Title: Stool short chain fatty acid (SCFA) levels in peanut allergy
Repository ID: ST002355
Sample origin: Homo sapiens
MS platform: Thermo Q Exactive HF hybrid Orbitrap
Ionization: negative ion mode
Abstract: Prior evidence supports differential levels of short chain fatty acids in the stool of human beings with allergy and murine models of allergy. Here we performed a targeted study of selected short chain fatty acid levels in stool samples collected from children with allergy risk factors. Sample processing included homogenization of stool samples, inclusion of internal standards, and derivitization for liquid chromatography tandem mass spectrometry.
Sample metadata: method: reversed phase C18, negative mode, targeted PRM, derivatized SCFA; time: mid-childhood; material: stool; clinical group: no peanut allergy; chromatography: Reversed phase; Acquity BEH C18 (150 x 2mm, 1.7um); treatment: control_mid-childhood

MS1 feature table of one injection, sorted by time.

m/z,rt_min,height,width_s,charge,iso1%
345.038,6.49,6.6e3,6,-,-
174.914,6.49,1.0e4,9,-,-
207.877,6.49,9.8e3,9,-,-
283.954,6.49,7.3e3,30,-,-
193.050,6.49,7.1e3,39,-,-
201.802,6.49,6.2e3,13,-,-
321.912,6.50,6.9e3,18,-,-
252.099,6.51,6.8e3,3,-,-
235.990,6.52,2.6e4,2,-,-
303.110,6.52,2.5e4,2,-,-
291.110,6.52,8.3e3,3,-,-
206.057,6.53,2.0e4,3,-,-
174.998,6.53,1.2e4,2,-,-
235.861,6.53,2.5e4,3,-,-
266.078,6.53,2.1e4,4,-,-
364.199,6.53,9.5e3,3,-,-
256.822,6.53,6.0e3,7,-,-
372.902,6.53,5.9e3,4,-,-
290.991,6.54,6.1e3,24,-,-
168.980,6.54,6.0e3,5,-,-
362.941,6.55,8.2e3,46,-,-
209.921,6.55,1.6e4,12,-,-
264.934,6.56,1.0e4,50,-,-
172.929,6.56,6.3e3,21,-,-
247.003,6.56,6.6e3,6,-,-
191.018,6.57,9.1e3,7,-,-
171.019,6.57,6.7e3,3,-,-
179.034,6.57,6.4e3,17,-,-
409.137,6.57,1.4e4,3,-,-
207.877,6.58,9.3e3,3,-,-
323.901,6.58,6.1e3,10,-,-
235.861,6.58,2.5e4,3,-,-
174.914,6.58,9.4e3,3,-,-
214.048,6.58,7.9e3,36,-,-
195.005,6.59,6.8e3,12,-,-
229.901,6.59,6.0e3,4,-,-
337.116,6.60,2.8e4,3,1,16
177.040,6.60,6.3e3,13,-,-
257.919,6.60,6.0e3,4,-,-
346.124,6.60,1.6e4,4,-,-
357.121,6.60,1.5e4,2,-,-
343.105,6.60,1.4e4,1,-,-
276.063,6.60,8.3e3,2,-,-
429.860,6.60,7.3e3,40,-,-
229.937,6.60,5.9e3,16,-,-
235.990,6.61,2.4e4,2,-,-
231.008,6.61,6.7e3,2,-,-
231.871,6.61,6.4e3,8,-,-
362.147,6.61,5.8e3,2,-,-
299.115,6.62,2.0e4,3,-,-
209.079,6.62,6.3e3,10,-,-
195.924,6.62,6.2e3,4,-,-
202.997,6.62,6.4e3,4,-,-
280.094,6.63,1.8e4,3,-,-
235.861,6.63,2.6e4,3,-,-
259.036,6.63,2.3e4,1,-,-
315.074,6.63,1.9e4,2,-,-
253.010,6.63,1.4e4,28,-,-
151.039,6.63,1.2e4,6,-,-
323.014,6.63,1.1e4,8,-,-
341.004,6.63,1.0e4,25,-,-
303.027,6.63,7.3e3,7,-,-
283.001,6.63,6.6e3,6,-,-
294.982,6.63,6.4e3,5,-,-
179.034,6.63,6.3e3,5,-,-
373.011,6.63,6.3e3,2,-,-
225.107,6.63,5.9e3,5,-,-
201.017,6.63,5.8e3,7,-,-
211.046,6.64,1.4e4,3,-,-
293.900,6.64,6.8e3,2,-,-
288.900,6.64,6.4e3,6,-,-
212.998,6.64,6.4e3,9,-,-
301.931,6.64,1.0e4,3,-,-
237.907,6.64,5.9e3,8,-,-
291.903,6.64,2.4e4,3,-,-
402.117,6.65,9.7e3,2,-,-
266.115,6.65,8.9e3,3,-,-
191.019,6.66,8.5e3,6,-,-
155.012,6.66,6.9e3,12,-,-
432.237,6.66,1.2e4,3,-,-
386.231,6.66,7.4e3,3,-,-
235.992,6.67,2.1e4,3,-,-
254.892,6.67,6.2e3,16,-,-
186.982,6.67,6.0e3,8,-,-
150.998,6.67,6.0e3,3,-,-
174.998,6.67,1.3e4,4,-,-
280.058,6.67,7.4e3,3,-,-
218.853,6.67,6.1e3,3,-,-
235.861,6.68,2.4e4,4,-,-
209.921,6.68,1.7e4,6,-,-
207.877,6.68,9.5e3,6,-,-
473.154,6.68,5.9e3,2,-,-
326.989,6.68,8.2e3,17,-,-
252.994,6.68,7.4e3,44,-,-
265.031,6.68,6.4e3,9,-,-
184.897,6.68,6.3e3,13,-,-
169.048,6.69,5.9e3,4,-,-
181.009,6.69,1.2e4,82,-,-
227.998,6.70,6.0e3,11,-,-
200.919,6.70,8.0e3,14,-,-
331.090,6.70,6.3e3,1,-,-
178.061,6.71,7.1e3,3,-,-
191.018,6.71,6.7e3,4,-,-
304.071,6.71,1.4e4,3,-,-
238.047,6.72,1.3e4,3,-,-
262.892,6.72,7.8e3,20,-,-
230.988,6.72,5.9e3,2,-,-
209.921,6.72,1.5e4,4,-,-
174.828,6.72,5.9e3,10,-,-
181.011,6.73,6.3e3,18,-,-
321.018,6.73,6.0e3,5,-,-
174.914,6.73,9.6e3,9,-,-
287.913,6.74,5.8e3,7,-,-
154.014,6.74,1.2e4,6,-,-
321.912,6.74,6.5e3,6,-,-
191.019,6.74,8.3e3,6,-,-
325.184,6.74,7.1e3,23,-,-
207.984,6.75,9.5e3,11,-,-
292.130,6.76,1.6e4,3,-,-
174.828,6.76,7.4e3,6,-,-
319.105,6.76,7.9e3,3,-,-
283.132,6.76,7.5e3,5,-,-
235.861,6.77,2.4e4,2,-,-
487.170,6.77,9.1e3,2,-,-
318.105,6.77,6.2e3,4,-,-
175.018,6.77,6.9e3,29,-,-
249.032,6.78,1.0e4,4,-,-
355.862,6.79,7.0e3,25,-,-
190.993,6.79,5.9e3,5,-,-
360.139,6.79,1.0e4,3,-,-
166.926,6.80,7.5e3,27,-,-
357.121,6.80,9.0e3,5,-,-
236.087,6.80,7.3e3,3,-,-
203.013,6.81,7.8e3,38,-,-
161.902,6.81,5.9e3,3,-,-
245.989,6.81,6.8e3,6,-,-
191.019,6.81,6.8e3,3,-,-
195.024,6.81,6.8e3,29,-,-
186.982,6.81,5.9e3,6,-,-
165.030,6.82,9.2e3,4,-,-
279.110,6.83,1.1e4,3,-,-
252.062,6.84,9.1e3,5,-,-
313.032,6.84,7.7e3,65,-,-
318.875,6.84,6.2e3,11,-,-
152.977,6.84,6.2e3,3,-,-
399.010,6.84,7.5e3,29,-,-
235.990,6.85,2.6e4,5,-,-
381.019,6.85,1.0e4,18,-,-
249.964,6.85,8.3e3,7,-,-
217.013,6.85,6.6e3,9,-,-
288.937,6.85,5.9e3,16,-,-
236.759,6.85,1.1e4,4,-,-
243.947,6.85,1.1e4,5,-,-
248.999,6.85,9.4e3,18,-,-
442.894,6.85,8.6e3,21,-,-
235.020,6.85,8.4e3,17,-,-
312.908,6.85,8.4e3,6,-,-
211.000,6.85,8.2e3,13,-,-
333.018,6.86,8.9e3,15,-,-
218.988,6.86,1.6e4,32,-,-
374.907,6.86,1.3e4,46,-,-
283.001,6.86,8.5e3,9,-,-
170.987,6.86,7.0e3,4,-,-
190.993,6.86,6.6e3,2,-,-
317.007,6.86,2.4e4,27,-,-
187.038,6.86,1.1e4,41,-,-
296.890,6.86,9.0e3,4,-,-
287.016,6.86,7.6e3,1,-,-
187.018,6.86,6.4e3,5,-,-
340.134,6.87,1.4e4,2,-,-
295.028,6.87,1.2e4,4,-,-
228.903,6.87,1.1e4,3,-,-
160.982,6.87,6.6e3,2,-,-
296.089,6.88,2.5e4,3,-,-
197.109,6.88,1.5e4,4,-,-
192.890,6.88,1.1e4,8,-,-
333.938,6.88,8.0e3,6,-,-
235.861,6.88,2.6e4,4,-,-
252.075,6.88,2.0e4,3,-,-
416.133,6.88,1.8e4,2,-,-
247.924,6.88,1.8e4,14,-,-
174.998,6.88,1.4e4,5,-,-
155.873,6.88,1.4e4,14,-,-
321.031,6.88,1.4e4,4,-,-
424.019,6.88,1.1e4,2,-,-
207.877,6.88,1.1e4,7,-,-
351.029,6.88,9.5e3,3,-,-
317.025,6.89,2.7e4,4,-,-
250.995,6.89,2.6e4,27,-,-
322.022,6.89,2.0e4,5,-,-
300.902,6.89,1.7e4,16,-,-
349.995,6.89,1.6e4,3,-,-
290.991,6.89,1.6e4,3,-,-
251.007,6.89,1.3e4,4,-,-
370.886,6.89,8.9e3,3,-,-
273.000,6.89,8.9e3,4,-,-
293.030,6.89,8.8e3,2,-,-
363.983,6.89,7.8e3,3,-,-
285.000,6.89,2.5e4,58,-,-
494.002,6.89,1.9e4,3,-,-
